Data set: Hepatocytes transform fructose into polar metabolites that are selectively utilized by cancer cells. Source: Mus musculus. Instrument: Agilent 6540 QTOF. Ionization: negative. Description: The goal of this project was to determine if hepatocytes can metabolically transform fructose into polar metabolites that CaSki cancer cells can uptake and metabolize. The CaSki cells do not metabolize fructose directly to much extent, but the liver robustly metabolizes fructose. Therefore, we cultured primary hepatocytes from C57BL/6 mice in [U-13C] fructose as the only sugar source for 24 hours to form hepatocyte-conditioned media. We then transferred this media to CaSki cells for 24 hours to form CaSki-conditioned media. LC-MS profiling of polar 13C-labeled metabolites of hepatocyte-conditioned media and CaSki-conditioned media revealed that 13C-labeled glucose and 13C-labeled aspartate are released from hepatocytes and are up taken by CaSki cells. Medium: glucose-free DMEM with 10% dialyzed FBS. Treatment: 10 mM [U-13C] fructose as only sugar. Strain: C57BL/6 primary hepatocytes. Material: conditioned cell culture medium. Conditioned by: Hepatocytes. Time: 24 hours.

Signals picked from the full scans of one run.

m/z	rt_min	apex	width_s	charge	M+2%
350.870	5.56	7.9e2	39	-	-
144.036	5.56	6.4e2	6	-	-
367.245	5.56	5.9e2	11	-	-
225.031	5.58	1.3e3	11	-	-
435.899	5.58	1.2e3	17	-	-
294.185	5.58	1.1e3	9	-	-
228.861	5.58	7.7e2	12	-	-
357.928	5.58	7.3e2	5	-	-
484.892	5.58	7.2e2	5	-	-
176.899	5.58	5.6e2	12	-	-
316.727	5.60	9.6e2	17	-	-
258.767	5.60	8.3e2	15	-	-
395.275	5.60	6.2e2	15	-	-
524.547	5.60	6.0e2	18	-	-
123.025	5.61	9.1e2	16	-	-
433.905	5.61	8.8e2	10	-	-
319.993	5.61	5.7e2	5	-	-
132.995	5.63	1.8e3	14	-	-
324.980	5.63	1.3e3	11	-	-
258.927	5.63	9.2e2	20	-	-
80.976	5.63	9.0e2	50	-	-
247.069	5.63	8.1e2	13	-	-
227.206	5.63	6.3e2	14	-	-
139.040	5.65	1.4e3	12	-	-
302.751	5.65	8.7e2	42	-	-
253.223	5.65	6.7e2	14	-	-
176.964	5.66	9.3e2	22	-	-
212.934	5.66	8.9e2	7	-	-
339.202	5.66	8.4e2	8	-	-
686.209	5.66	8.1e2	13	-	-
182.933	5.66	7.0e2	9	-	-
334.697	5.66	6.4e2	14	-	-
466.589	5.66	6.0e2	8	-	-
253.948	5.68	1.5e3	16	-	-
356.920	5.68	1.1e3	24	-	-
334.918	5.68	1.0e3	7	-	-
390.661	5.68	7.0e2	17	-	-
210.860	5.68	6.6e2	8	-	-
208.866	5.68	6.6e2	9	-	-
314.732	5.68	5.8e2	7	-	-
235.940	5.68	5.6e2	16	-	-
170.857	5.70	1.6e3	39	-	-
225.028	5.70	1.4e3	6	-	-
152.050	5.70	7.7e2	9	-	-
672.419	5.70	6.0e2	8	-	-
924.222	5.70	5.8e2	11	-	-
197.968	5.71	7.8e2	5	-	-
955.982	5.71	5.8e2	33	-	-
318.724	5.73	9.6e2	11	-	-
438.969	5.73	7.9e2	16	-	-
256.770	5.73	5.7e2	15	-	-
248.061	5.75	1.7e3	7	-	-
166.062	5.75	1.4e3	8	-	-
169.835	5.75	1.2e3	15	-	-
162.081	5.75	1.0e3	7	-	-
240.797	5.75	9.9e2	57	-	-
167.023	5.75	9.5e2	13	-	-
224.826	5.75	8.7e2	9	-	-
311.171	5.75	8.4e2	17	-	-
164.013	5.75	7.0e2	6	-	-
319.997	5.75	6.7e2	14	-	-
171.139	5.76	6.4e2	8	-	-
245.103	5.76	5.8e2	6	-	-
258.769	5.78	9.0e2	21	-	-
392.657	5.80	7.2e2	12	-	-
302.747	5.80	7.1e2	10	-	-
135.947	5.81	1.2e3	7	-	-
526.544	5.81	7.2e2	9	-	-
230.862	5.81	7.0e2	13	-	-
236.931	5.81	6.9e2	13	-	-
121.030	5.81	6.6e2	7	-	-
450.612	5.81	6.6e2	11	-	-
130.090	5.83	1.1e3	12	-	-
159.000	5.83	1.1e3	14	-	-
300.754	5.83	9.2e2	24	-	-
188.987	5.83	9.0e2	7	-	-
393.283	5.83	8.1e2	8	-	-
244.791	5.83	7.6e2	33	-	-
298.756	5.83	6.0e2	11	-	-
89.971	5.85	8.9e2	34	-	-
284.779	5.85	5.7e2	11	-	-
166.058	5.86	1.1e3	11	-	-
238.986	5.86	9.1e2	5	-	-
185.081	5.86	8.3e2	5	-	-
142.019	5.86	7.5e2	13	-	-
299.971	5.86	7.1e2	12	-	-
180.991	5.86	6.5e2	8	-	-
314.727	5.86	6.2e2	15	-	-
191.024	5.88	1.1e3	8	-	-
334.700	5.88	6.7e2	10	-	-
324.983	5.90	1.3e3	15	-	-
311.169	5.90	7.8e2	7	-	-
143.110	5.90	6.7e2	12	-	-
598.483	5.90	5.9e2	21	-	-
142.976	5.91	1.4e3	25	-	-
218.970	5.91	1.1e3	17	-	-
284.268	5.91	1.0e3	20	-	-
256.240	5.93	9.5e2	14	-	-
231.001	5.95	1.0e3	12	-	-
287.915	5.95	6.7e2	8	-	-
390.667	5.95	6.1e2	7	-	-
121.998	5.95	6.0e2	14	-	-
448.615	5.95	6.0e2	11	-	-
582.504	5.95	5.9e2	11	-	-
270.063	5.96	1.2e3	17	-	-
257.939	5.96	8.4e2	14	-	-
277.940	5.96	8.0e2	29	-	-
594.967	5.96	7.6e2	22	-	-
115.077	5.96	5.8e2	8	-	-
256.074	5.96	5.6e2	6	-	-
276.077	5.98	1.6e3	18	-	-
210.856	5.98	6.6e2	6	-	-
332.705	5.98	6.5e2	12	-	-
135.945	6.00	1.6e3	7	-	-
393.286	6.00	1.1e3	14	-	-
125.899	6.00	1.1e3	28	-	-
200.955	6.00	1.0e3	10	-	-
318.724	6.00	1.0e3	22	-	-
355.926	6.00	6.1e2	11	-	-
212.933	6.01	1.6e3	21	-	-
188.982	6.01	1.1e3	9	-	-
319.995	6.01	7.3e2	9	-	-
195.980	6.01	7.1e2	7	-	-
237.125	6.03	1.2e3	8	-	-
95.984	6.03	1.2e3	15	-	-
287.918	6.03	1.2e3	6	-	-
197.966	6.03	9.5e2	5	-	-
180.995	6.03	9.3e2	12	-	-
314.732	6.03	8.3e2	16	-	-
228.815	6.03	6.0e2	8	-	-
170.862	6.05	1.1e3	7	-	-
334.920	6.05	9.6e2	17	-	-
364.896	6.05	9.4e2	26	-	-
433.899	6.05	7.8e2	22	-	-
334.696	6.05	7.4e2	12	-	-
125.947	6.05	6.6e2	14	-	-
205.078	6.06	1.8e3	59	-	-
140.981	6.06	1.8e3	35	-	-
275.079	6.06	1.6e3	7	-	-
167.839	6.06	1.3e3	27	-	-
316.728	6.06	1.2e3	22	-	-
166.059	6.06	1.1e3	8	-	-
278.940	6.06	1.0e3	19	-	-
364.891	6.06	9.9e2	14	-	-
180.843	6.06	8.0e2	15	-	-
199.966	6.06	7.2e2	6	-	-
61.058	6.06	6.7e2	17	-	-
214.890	6.06	6.0e2	11	-	-
440.871	6.06	5.9e2	7	-	-
211.935	6.08	1.6e3	35	-	-
269.059	6.08	1.5e3	20	-	-
200.958	6.08	1.2e3	36	-	-
280.986	6.08	1.1e3	23	-	-
232.924	6.08	1.0e3	12	-	-
174.064	6.08	8.9e2	11	-	-
258.926	6.08	7.4e2	32	-	-
130.088	6.08	6.9e2	17	-	-
311.916	6.10	1.8e3	40	-	-
186.832	6.10	1.8e3	58	-	-
87.974	6.10	1.2e3	30	-	-
172.971	6.10	1.1e3	7	-	-
110.989	6.10	1.1e3	8	-	-
336.901	6.10	1.0e3	26	-	-
233.939	6.10	8.2e2	12	-	-
207.071	6.10	8.0e2	8	-	-
268.902	6.10	7.6e2	13	-	-
146.877	6.10	6.9e2	13	-	-
228.865	6.10	6.5e2	6	-	-
132.993	6.11	1.9e3	8	-	-
222.069	6.11	1.3e3	11	-	-
119.949	6.11	1.3e3	16	-	-
173.969	6.11	1.2e3	8	-	-
195.043	6.11	1.1e3	18	-	-
123.021	6.11	1.0e3	20	-	-
238.113	6.11	8.8e2	8	-	-
302.750	6.11	7.3e2	20	-	-
145.057	6.11	6.6e2	5	-	-
358.920	6.11	6.3e2	7	-	-
255.942	6.13	9.8e2	21	-	-
154.881	6.13	9.1e2	29	-	-
435.894	6.13	6.8e2	12	-	-
88.040	6.13	6.1e2	9	-	-
333.919	6.15	1.4e3	25	-	-
171.832	6.15	8.9e2	19	-	-
260.766	6.15	8.1e2	34	-	-
380.914	6.15	7.9e2	12	-	-
614.455	6.15	7.0e2	23	-	-
225.032	6.16	1.8e3	21	-	-
164.018	6.16	1.3e3	28	-	-
355.920	6.16	9.4e2	4	-	-
256.239	6.16	9.2e2	6	-	-
236.931	6.16	9.1e2	12	-	-
315.911	6.16	8.1e2	22	-	-
165.042	6.16	8.1e2	11	-	-
526.547	6.16	6.2e2	10	-	-
393.282	6.18	1.9e3	28	-	-
328.172	6.18	1.4e3	27	-	-
332.154	6.18	1.4e3	17	-	-
434.899	6.18	1.3e3	45	-	-
356.921	6.18	1.3e3	16	-	-
358.911	6.18	7.8e2	16	-	-
395.278	6.20	9.6e2	21	-	-
338.974	6.20	9.2e2	17	-	-
335.237	6.20	7.5e2	13	-	-
365.248	6.21	1.6e3	28	1	47
278.940	6.21	9.5e2	18	-	-
544.975	6.21	8.2e2	11	-	-
674.413	6.21	6.3e2	16	-	-
277.942	6.21	6.0e2	6	-	-
736.590	6.23	1.4e3	20	-	-
230.993	6.23	1.1e3	8	-	-
135.947	6.23	9.0e2	12	-	-
388.977	6.23	8.6e2	11	-	-
284.275	6.23	7.6e2	9	-	-
319.988	6.23	6.7e2	10	-	-
940.204	6.23	6.1e2	7	-	-
676.405	6.23	6.0e2	11	-	-
170.856	6.25	1.3e3	29	-	-
494.974	6.25	1.1e3	34	-	-
256.244	6.25	8.6e2	8	-	-
351.015	6.25	7.9e2	16	-	-
149.043	6.25	6.4e2	11	-	-
942.195	6.25	6.0e2	11	-	-
237.124	6.26	1.4e3	15	-	-
278.155	6.26	7.1e2	18	-	-
316.037	6.26	5.8e2	13	-	-
294.184	6.28	1.3e3	13	-	-
171.002	6.28	1.1e3	32	-	-
418.190	6.28	9.6e2	18	-	-
176.845	6.28	8.7e2	38	-	-
300.757	6.28	8.1e2	12	-	-
380.907	6.28	7.5e2	14	-	-
229.072	6.28	7.1e2	7	-	-
122.004	6.28	7.1e2	12	-	-
91.020	6.28	7.0e2	8	-	-
314.729	6.28	6.6e2	9	-	-
650.146	6.30	1.1e3	27	-	-
216.042	6.30	1.0e3	10	-	-
334.697	6.30	7.6e2	28	-	-
334.921	6.30	7.4e2	16	-	-
972.154	6.30	5.8e2	9	-	-
652.143	6.30	5.6e2	16	-	-
153.053	6.31	1.6e3	24	-	-
182.997	6.31	1.5e3	7	-	-
737.586	6.31	1.2e3	27	-	-
354.015	6.31	1.2e3	18	-	-
104.000	6.31	1.1e3	23	-	-
260.057	6.31	1.0e3	7	-	-
244.794	6.31	7.8e2	11	-	-
956.181	6.31	6.9e2	16	-	-
194.055	6.33	1.8e3	13	-	-
53.040	6.33	1.6e3	71	-	-
419.184	6.33	1.3e3	26	-	-
255.038	6.33	1.1e3	7	-	-
95.986	6.33	9.4e2	19	-	-
180.992	6.33	9.3e2	8	-	-
236.929	6.33	8.9e2	13	-	-
651.147	6.33	7.5e2	12	-	-
316.724	6.35	1.1e3	12	-	-
276.933	6.35	8.8e2	9	-	-
218.971	6.35	8.5e2	14	-	-
200.957	6.35	6.5e2	6	-	-
356.917	6.36	1.3e3	14	-	-
173.970	6.36	1.1e3	23	-	-
144.988	6.36	9.7e2	6	-	-
294.185	6.38	1.1e3	10	-	-
719.591	6.38	9.0e2	25	-	-
490.977	6.38	7.9e2	19	-	-
392.653	6.38	7.7e2	12	-	-
257.945	6.38	7.4e2	7	-	-
203.087	6.38	6.3e2	7	-	-
258.767	6.40	1.1e3	25	-	-
138.862	6.40	8.8e2	26	-	-
217.105	6.40	8.7e2	6	-	-
240.799	6.40	8.7e2	10	-	-
218.047	6.40	8.1e2	7	-	-
334.916	6.40	7.8e2	8	-	-
212.934	6.41	1.3e3	13	-	-
178.844	6.41	1.1e3	21	-	-
318.724	6.41	9.9e2	9	-	-
540.522	6.41	8.6e2	27	-	-
119.951	6.41	7.9e2	10	-	-
239.138	6.41	7.7e2	7	-	-
388.969	6.41	7.6e2	7	-	-
319.991	6.41	7.2e2	6	-	-
300.752	6.41	6.5e2	10	-	-
288.977	6.43	1.9e3	26	-	-
325.190	6.43	1.3e3	45	-	-
494.978	6.43	1.1e3	28	-	-
1019.307	6.43	1.1e3	12	1	-
232.071	6.43	1.1e3	9	-	-
158.998	6.43	1.0e3	13	-	-
544.970	6.43	1.0e3	24	-	-
238.996	6.43	8.7e2	4	-	-
145.064	6.43	8.0e2	4	-	-
137.035	6.43	7.9e2	18	-	-
287.920	6.43	7.6e2	21	-	-
256.769	6.43	7.3e2	12	-	-
482.564	6.43	7.2e2	7	-	-
55.038	6.43	6.7e2	21	-	-
466.590	6.43	5.8e2	10	-	-
169.099	6.45	1.3e3	36	-	-
342.103	6.45	1.1e3	18	-	-
135.941	6.45	1.1e3	6	-	-
257.942	6.45	1.0e3	19	-	-
280.991	6.45	9.3e2	9	-	-
586.182	6.45	7.7e2	6	-	-
226.820	6.45	7.6e2	24	-	-
144.030	6.45	7.3e2	13	-	-
87.972	6.45	7.1e2	4	-	-
180.839	6.45	6.1e2	9	-	-
288.057	6.46	2.0e3	10	-	-
327.029	6.46	1.7e3	12	-	-
133.050	6.46	1.3e3	10	-	-
224.061	6.46	8.3e2	8	-	-
80.973	6.46	6.8e2	4	-	-
272.990	6.46	5.9e2	13	-	-
542.521	6.46	5.9e2	7	-	-
134.040	6.48	1.8e3	8	-	-
324.040	6.48	1.1e3	9	-	-
294.181	6.48	1.1e3	34	-	-
244.789	6.48	8.5e2	9	-	-
130.089	6.48	6.7e2	12	-	-
388.974	6.50	8.0e2	7	-	-
230.857	6.51	8.5e2	6	-	-
197.811	6.51	6.5e2	12	-	-
126.905	6.51	6.3e2	27	-	-
282.988	6.51	6.1e2	6	-	-
171.835	6.53	1.3e3	11	-	-
284.273	6.53	1.2e3	19	-	-
161.051	6.53	8.9e2	8	-	-
199.173	6.53	6.0e2	10	-	-
172.885	6.55	1.6e3	9	-	-
120.951	6.55	1.2e3	17	-	-
156.910	6.56	1.6e3	11	-	-
359.146	6.56	8.5e2	12	-	-
230.990	6.60	9.6e2	16	-	-
204.918	6.60	9.5e2	20	-	-
237.127	6.60	6.5e2	13	-	-
111.003	6.60	5.8e2	5	-	-
281.254	6.61	7.1e2	7	-	-
200.936	6.63	1.3e3	9	-	-
127.899	6.63	9.1e2	8	-	-
122.971	6.63	8.3e2	20	-	-
298.867	6.63	7.7e2	16	-	-
350.870	6.65	1.4e3	38	-	-
138.944	6.65	1.3e3	22	-	-
220.890	6.66	1.8e3	21	-	-
236.867	6.66	1.0e3	18	-	-
57.032	6.66	9.0e2	6	-	-
121.031	6.66	6.7e2	12	-	-
137.036	6.66	6.4e2	13	-	-
135.034	6.68	1.9e3	5	-	-
260.907	6.68	1.4e3	20	-	-
161.954	6.68	1.2e3	22	-	-
130.086	6.68	8.5e2	19	-	-
260.911	6.69	1.4e3	9	-	-
204.915	6.69	1.1e3	13	-	-
169.101	6.69	7.9e2	12	-	-
240.997	6.69	7.8e2	19	-	-
167.964	6.69	7.6e2	14	-	-
286.561	6.69	6.6e2	12	-	-
611.077	6.71	7.6e2	16	-	-
115.003	6.71	6.7e2	18	-	-
138.042	6.73	1.2e3	8	-	-
236.864	6.73	1.1e3	11	-	-
494.970	6.73	1.0e3	25	-	-
321.118	6.73	8.8e2	29	-	-
212.914	6.73	7.6e2	16	-	-
325.130	6.74	9.8e2	12	-	-
246.058	6.74	5.8e2	8	-	-
219.046	6.76	1.0e3	6	-	-
101.069	6.76	9.3e2	12	-	-
237.132	6.76	7.8e2	13	-	-
162.079	6.76	7.7e2	12	-	-
200.944	6.78	9.9e2	5	-	-
135.948	6.78	9.3e2	25	-	-
178.847	6.78	9.3e2	15	-	-
256.243	6.79	1.1e3	9	-	-
211.078	6.79	9.8e2	5	-	-
223.802	6.79	8.4e2	5	-	-
140.983	6.81	1.1e3	20	-	-
59.013	6.81	7.0e2	10	-	-
176.848	6.81	7.0e2	7	-	-
111.002	6.81	5.9e2	10	-	-
239.138	6.83	7.2e2	18	-	-
180.996	6.83	6.9e2	10	-	-
215.040	6.83	6.6e2	10	-	-
281.250	6.83	6.2e2	7	-	-
225.803	6.83	5.6e2	10	-	-
134.868	6.84	2.0e3	15	-	-
281.080	6.84	1.2e3	10	-	-
139.984	6.84	8.3e2	18	-	-
74.997	6.84	6.7e2	9	-	-
435.807	6.84	6.1e2	10	-	-
162.957	6.86	1.8e3	8	-	-
284.272	6.86	1.5e3	63	-	-
324.980	6.86	1.4e3	36	-	-
214.836	6.86	1.3e3	106	-	-
131.947	6.86	1.0e3	24	-	-
